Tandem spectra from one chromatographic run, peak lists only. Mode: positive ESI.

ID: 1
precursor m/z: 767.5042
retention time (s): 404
198.0531 <53>
296.1929 <49>
365.1479 <54>
371.1815 <77>
402.8940 <54>
425.1488 <66>
426.2246 <64>
536.7993 <51>
609.1967 <59>
707.3748 <53>
751.4678 <52>
764.5693 <61>
765.5094 <100>
765.5394 <73>

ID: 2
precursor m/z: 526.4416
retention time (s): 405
127.1500 <10>
177.1112 <19>
183.2045 <15>
315.2957 <15>
327.1972 <48>
328.2167 <12>
415.4784 <9>
456.7682 <9>
465.3704 <9>
487.7713 <11>
488.2502 <9>
509.4030 <100>
510.4050 <32>
511.4133 <9>

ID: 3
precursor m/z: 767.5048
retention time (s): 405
167.1008 <49>
263.1273 <100>
314.8860 <47>
362.2289 <53>
437.2365 <49>
453.2912 <46>
585.2531 <49>
645.9984 <55>
699.2566 <47>
722.6745 <53>
723.4322 <80>
724.4618 <88>
765.3615 <49>
765.5394 <97>

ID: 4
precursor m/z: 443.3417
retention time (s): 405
142.1263 <39>
152.0699 <34>
160.0931 <44>
185.1373 <42>
187.1086 <35>
188.1035 <37>
193.1347 <36>
248.1537 <36>
258.2366 <36>
360.1146 <36>
409.2648 <100>
410.2657 <43>
416.7532 <35>
441.2587 <47>

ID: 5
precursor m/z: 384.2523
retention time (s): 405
145.0165 <100>
146.0201 <63>
166.0857 <92>
177.1076 <79>
189.0437 <65>
199.1244 <76>
209.0552 <95>
270.3203 <69>
285.1599 <73>
309.2116 <92>
340.2195 <84>
365.1439 <69>
365.1743 <84>
376.2561 <74>

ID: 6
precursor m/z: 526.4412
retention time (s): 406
125.1370 <9>
133.0851 <33>
177.1142 <22>
183.2123 <13>
221.1361 <15>
221.1707 <9>
251.0494 <13>
274.9370 <9>
315.2841 <10>
327.2032 <40>
425.3451 <8>
494.2887 <10>
509.4042 <100>
510.4081 <78>

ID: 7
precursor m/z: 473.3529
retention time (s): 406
103.0374 <81>
144.0760 <86>
201.9935 <95>
218.1031 <100>
231.8757 <77>
243.1128 <75>
297.0802 <75>
314.2856 <96>
387.7618 <100>
391.2419 <96>
416.7121 <86>
446.2351 <100>
453.2738 <79>
471.2979 <93>

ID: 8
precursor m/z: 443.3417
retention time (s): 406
141.1668 <34>
188.1053 <82>
199.1551 <32>
261.1260 <38>
296.6790 <38>
308.8510 <33>
391.3282 <38>
394.2158 <34>
409.2561 <100>
409.7690 <34>
417.7732 <50>
418.1964 <37>
432.1240 <34>
441.2643 <69>

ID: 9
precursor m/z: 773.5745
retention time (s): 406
175.0818 <7>
266.1445 <7>
273.0493 <7>
275.0691 <7>
333.3074 <8>
340.2211 <8>
414.2942 <7>
475.2238 <8>
548.3649 <7>
707.4878 <100>
708.4953 <25>
770.4863 <10>
771.4784 <15>
773.5640 <20>

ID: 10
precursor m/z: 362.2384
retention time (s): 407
124.0817 <81>
133.0897 <95>
135.0531 <69>
155.1035 <69>
168.1029 <73>
226.9500 <70>
233.0723 <64>
251.1626 <70>
274.1751 <65>
277.0929 <100>
286.3067 <62>
312.1405 <61>
360.2276 <69>
360.3551 <83>

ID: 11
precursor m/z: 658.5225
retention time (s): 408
133.0863 <35>
177.1126 <29>
221.1394 <11>
315.2891 <25>
416.2616 <12>
459.2699 <22>
492.3927 <11>
499.3329 <11>
538.2662 <11>
564.8649 <13>
597.4525 <12>
638.4177 <12>
641.4808 <100>
642.4803 <47>

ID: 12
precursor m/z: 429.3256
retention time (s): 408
133.0877 <82>
135.1180 <89>
144.0857 <93>
154.0249 <89>
155.0938 <77>
161.0691 <80>
176.9672 <79>
177.1102 <88>
184.1042 <79>
188.0981 <89>
205.0857 <86>
295.2001 <100>
329.6804 <77>
413.2056 <89>

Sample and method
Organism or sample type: Cyanobacteria
Mass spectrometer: maXis
Preparation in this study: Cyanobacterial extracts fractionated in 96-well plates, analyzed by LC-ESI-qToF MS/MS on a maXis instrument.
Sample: method: LC-ESI-qToF MS/MS, maXis
Dataset: Cyanobacteria
